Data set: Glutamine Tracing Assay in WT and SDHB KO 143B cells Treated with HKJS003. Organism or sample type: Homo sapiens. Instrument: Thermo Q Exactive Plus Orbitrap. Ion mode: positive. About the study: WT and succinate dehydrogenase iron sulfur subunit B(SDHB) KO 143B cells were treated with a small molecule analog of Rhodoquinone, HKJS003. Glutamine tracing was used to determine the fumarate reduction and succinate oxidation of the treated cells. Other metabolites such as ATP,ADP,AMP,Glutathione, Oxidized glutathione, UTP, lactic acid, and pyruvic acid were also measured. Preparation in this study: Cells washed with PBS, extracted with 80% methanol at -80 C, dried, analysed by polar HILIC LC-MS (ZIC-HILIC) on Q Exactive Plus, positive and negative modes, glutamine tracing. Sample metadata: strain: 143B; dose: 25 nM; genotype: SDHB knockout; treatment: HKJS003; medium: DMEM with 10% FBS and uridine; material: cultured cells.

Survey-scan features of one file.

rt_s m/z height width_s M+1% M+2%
290 169.094 6.6e4 13 - -
290 449.010 6.0e4 14 - -
290 187.108 5.1e4 17 - -
292 166.072 2.7e5 13 - -
292 166.075 2.0e5 11 - -
292 318.300 1.0e5 16 - -
292 276.127 9.4e4 10 - -
292 747.609 9.4e4 16 - -
292 100.051 7.3e4 16 - -
292 126.092 6.3e4 52 - -
292 214.065 6.2e4 20 - -
292 658.510 5.9e4 186 - -
292 101.071 5.8e4 36 - -
292 150.091 4.6e4 36 - -
292 106.087 4.6e4 35 - -
292 238.074 3.9e4 11 - -
293 219.142 3.7e5 19 - -
293 89.055 2.5e5 17 - -
293 454.120 2.4e5 14 - -
293 222.116 2.0e5 14 - -
293 761.588 1.5e5 19 - -
293 193.095 1.4e5 19 - -
293 119.073 1.4e5 10 - -
293 387.085 1.1e5 9 - -
293 269.211 9.9e4 45 - -
293 261.121 9.9e4 42 - -
293 227.139 7.8e4 16 - -
293 275.104 7.6e4 13 - -
293 244.098 6.9e4 19 - -
293 217.118 6.4e4 13 - -
293 313.176 6.2e4 23 - -
293 106.066 5.9e4 16 - -
293 175.108 5.6e4 19 - -
293 204.042 5.6e4 14 - -
293 295.028 5.5e4 16 - -
293 151.087 5.1e4 138 - -
293 145.097 5.0e4 35 - -
293 130.123 4.9e4 92 - -
294 112.087 2.3e5 167 - -
294 148.076 2.1e5 11 - -
294 178.087 1.8e5 24 - -
294 190.108 1.7e5 79 - -
294 244.064 1.7e5 13 - -
294 161.108 1.6e5 11 - -
294 102.047 1.4e5 10 - -
294 196.111 1.3e5 13 - -
294 105.070 1.2e5 11 - -
294 409.067 1.2e5 9 - -
294 475.321 8.7e4 52 - -
294 213.094 6.1e4 16 - -
294 141.102 6.0e4 58 - -
294 142.159 5.9e4 140 - -
294 133.080 5.6e4 20 - -
294 219.033 5.5e4 11 - -
294 192.102 5.4e4 23 - -
294 744.591 5.3e4 10 - -
294 184.073 5.2e4 13 - -
294 772.620 4.8e4 17 - -
294 263.033 4.8e4 7 - -
294 476.102 4.6e4 16 - -
294 170.093 4.5e4 14 - -
294 87.056 4.3e4 30 - -
294 445.165 4.0e4 23 - -
296 119.069 2.1e5 13 - -
296 194.085 2.1e5 19 - -
296 267.059 1.8e5 10 - -
296 141.114 1.6e5 144 - -
296 255.145 1.3e5 16 - -
296 120.068 1.2e5 11 - -
296 350.121 9.9e4 16 - -
296 718.575 8.9e4 13 - -
296 328.139 8.5e4 16 - -
296 93.070 8.2e4 13 - -
296 404.218 7.9e4 13 - -
296 132.081 7.3e4 17 - -
296 143.082 7.2e4 39 - -
296 209.069 6.6e4 22 - -
296 478.147 6.6e4 9 - -
296 346.161 5.4e4 13 - -
296 128.082 5.0e4 22 - -
296 133.098 3.8e4 13 - -
297 158.118 4.4e5 17 - -
297 241.155 3.9e5 23 - -
297 166.098 1.4e5 14 - -
297 166.110 1.4e5 9 - -
297 120.088 1.2e5 13 - -
297 105.045 9.5e4 12 - -
297 172.076 9.1e4 14 - -
297 304.059 8.6e4 11 - -
297 77.039 8.2e4 12 - -
297 276.144 7.9e4 17 - -
297 351.132 7.0e4 9 - -
297 774.636 6.3e4 11 - -
299 294.155 1.8e5 27 - -
299 397.111 1.5e5 19 - -
299 105.070 7.6e4 7 - -
299 614.484 7.3e4 13 - -
299 213.160 6.3e4 33 - -
299 316.285 6.3e4 11 - -
299 208.064 4.5e4 19 - -
